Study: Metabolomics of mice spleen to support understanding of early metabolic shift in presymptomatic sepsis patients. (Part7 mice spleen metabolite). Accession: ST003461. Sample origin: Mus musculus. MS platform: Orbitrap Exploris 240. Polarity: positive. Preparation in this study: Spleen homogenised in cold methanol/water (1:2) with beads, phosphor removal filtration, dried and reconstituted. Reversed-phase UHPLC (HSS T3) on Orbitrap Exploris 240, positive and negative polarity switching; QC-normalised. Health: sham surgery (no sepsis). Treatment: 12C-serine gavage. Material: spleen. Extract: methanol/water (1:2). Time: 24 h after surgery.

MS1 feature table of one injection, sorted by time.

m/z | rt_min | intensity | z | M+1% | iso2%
347.054 | 6.01 | 4.0e5 | - | - | -
712.147 | 6.01 | 3.2e5 | - | - | -
708.404 | 6.02 | 1.9e6 | 1 | 37 | -
576.009 | 6.02 | 1.5e6 | 3 | 76 | -
302.207 | 6.02 | 1.2e6 | 1 | 16 | -
334.140 | 6.02 | 9.4e5 | - | - | -
521.553 | 6.02 | 7.4e5 | - | - | -
521.302 | 6.02 | 6.4e5 | 2 | 73 | -
304.187 | 6.02 | 5.4e5 | - | - | -
653.797 | 6.02 | 4.8e5 | - | - | -
712.401 | 6.02 | 4.4e5 | - | - | -
365.218 | 6.02 | 4.1e5 | - | - | -
324.190 | 6.02 | 3.6e5 | - | - | -
630.843 | 6.02 | 3.3e5 | - | - | -
241.116 | 6.02 | 3.2e5 | - | - | -
450.216 | 6.02 | 3.2e5 | - | - | -
744.087 | 6.04 | 1.1e6 | 3 | 145 | -
221.095 | 6.04 | 9.7e5 | - | - | -
293.117 | 6.04 | 7.9e5 | - | - | -
251.137 | 6.04 | 6.1e5 | - | - | -
373.245 | 6.04 | 5.8e5 | - | - | -
345.213 | 6.04 | 4.9e5 | - | - | -
391.730 | 6.04 | 4.0e5 | - | - | -
581.869 | 6.04 | 4.0e5 | - | - | -
368.229 | 6.04 | 3.1e5 | - | - | -
257.093 | 6.05 | 2.8e6 | - | - | -
654.357 | 6.05 | 1.4e6 | 1 | 36 | -
310.140 | 6.05 | 9.7e5 | - | - | -
104.053 | 6.05 | 9.4e5 | - | - | -
296.158 | 6.05 | 8.6e5 | - | - | -
661.359 | 6.05 | 8.2e5 | 2 | 72 | -
677.328 | 6.05 | 5.9e5 | - | - | -
377.714 | 6.05 | 4.1e5 | - | - | -
398.720 | 6.05 | 3.7e5 | - | - | -
795.249 | 6.05 | 3.3e5 | - | - | -
332.122 | 6.05 | 3.1e5 | - | - | -
292.133 | 6.06 | 1.8e6 | - | - | -
681.404 | 6.06 | 1.5e6 | 1 | 35 | -
410.227 | 6.06 | 1.5e6 | 2 | 38 | -
596.775 | 6.06 | 1.5e6 | 2 | 70 | -
218.085 | 6.06 | 1.3e6 | - | - | -
499.785 | 6.06 | 9.7e5 | - | - | -
189.106 | 6.06 | 7.1e5 | - | - | -
652.700 | 6.06 | 7.1e5 | - | - | -
456.767 | 6.06 | 7.0e5 | 2 | 52 | -
641.361 | 6.06 | 6.9e5 | - | - | -
282.120 | 6.06 | 4.5e5 | - | - | -
172.079 | 6.06 | 4.0e5 | - | - | -
653.036 | 6.06 | 3.9e5 | - | - | -
207.113 | 6.06 | 3.6e5 | - | - | -
436.219 | 6.06 | 3.2e5 | - | - | -
491.259 | 6.07 | 2.8e6 | 1 | 33 | -
516.778 | 6.07 | 2.7e6 | 2 | 56 | -
275.100 | 6.07 | 2.7e6 | - | - | -
633.359 | 6.07 | 2.1e6 | 3 | 93 | -
350.171 | 6.07 | 1.2e6 | 1 | 14 | -
166.086 | 6.07 | 1.0e6 | - | - | -
260.161 | 6.07 | 9.5e5 | - | - | -
694.376 | 6.07 | 9.2e5 | 2 | 90 | -
407.265 | 6.07 | 8.8e5 | 1 | 17 | -
606.876 | 6.07 | 7.9e5 | - | - | -
817.947 | 6.07 | 6.7e5 | 2 | 83 | -
657.372 | 6.07 | 5.8e5 | - | - | -
292.171 | 6.07 | 5.3e5 | - | - | -
682.893 | 6.07 | 5.1e5 | - | - | -
583.335 | 6.07 | 5.0e5 | - | - | -
376.724 | 6.07 | 4.7e5 | - | - | -
242.150 | 6.07 | 4.3e5 | - | - | -
686.360 | 6.07 | 3.5e5 | 2 | 64 | -
453.258 | 6.07 | 3.0e5 | - | - | -
302.111 | 6.08 | 2.9e6 | - | - | -
700.069 | 6.08 | 1.9e6 | 3 | 133 | -
302.219 | 6.08 | 1.8e6 | - | - | -
543.386 | 6.08 | 1.4e6 | - | - | -
546.304 | 6.08 | 1.1e6 | - | - | -
638.031 | 6.08 | 1.0e6 | 3 | 104 | -
676.060 | 6.08 | 1.0e6 | 3 | 63 | -
413.240 | 6.08 | 7.0e5 | - | - | -
435.271 | 6.08 | 6.5e5 | - | - | -
344.182 | 6.08 | 5.6e5 | - | - | -
525.554 | 6.08 | 4.2e5 | - | - | -
463.254 | 6.08 | 3.7e5 | - | - | -
401.714 | 6.08 | 3.5e5 | 2 | 45 | -
263.103 | 6.09 | 1.4e6 | - | - | -
743.372 | 6.09 | 1.1e6 | 1 | 38 | -
116.071 | 6.09 | 1.1e6 | - | - | -
371.229 | 6.09 | 1.0e6 | 1 | 20 | -
584.304 | 6.09 | 9.1e5 | - | - | -
300.199 | 6.09 | 8.8e5 | 2 | 39 | -
347.208 | 6.09 | 8.3e5 | - | - | -
460.217 | 6.09 | 4.4e5 | - | - | -
620.375 | 6.09 | 3.5e5 | - | - | -
213.160 | 6.10 | 3.2e6 | - | - | -
378.202 | 6.10 | 2.6e6 | 1 | 17 | -
532.254 | 6.10 | 1.6e6 | 2 | 60 | -
603.574 | 6.10 | 1.5e6 | - | - | -
419.251 | 6.10 | 1.4e6 | 2 | 49 | -
603.323 | 6.10 | 1.4e6 | 2 | 64 | -
560.366 | 6.10 | 1.2e6 | 1 | 32 | -
804.095 | 6.10 | 1.2e6 | 3 | 111 | -
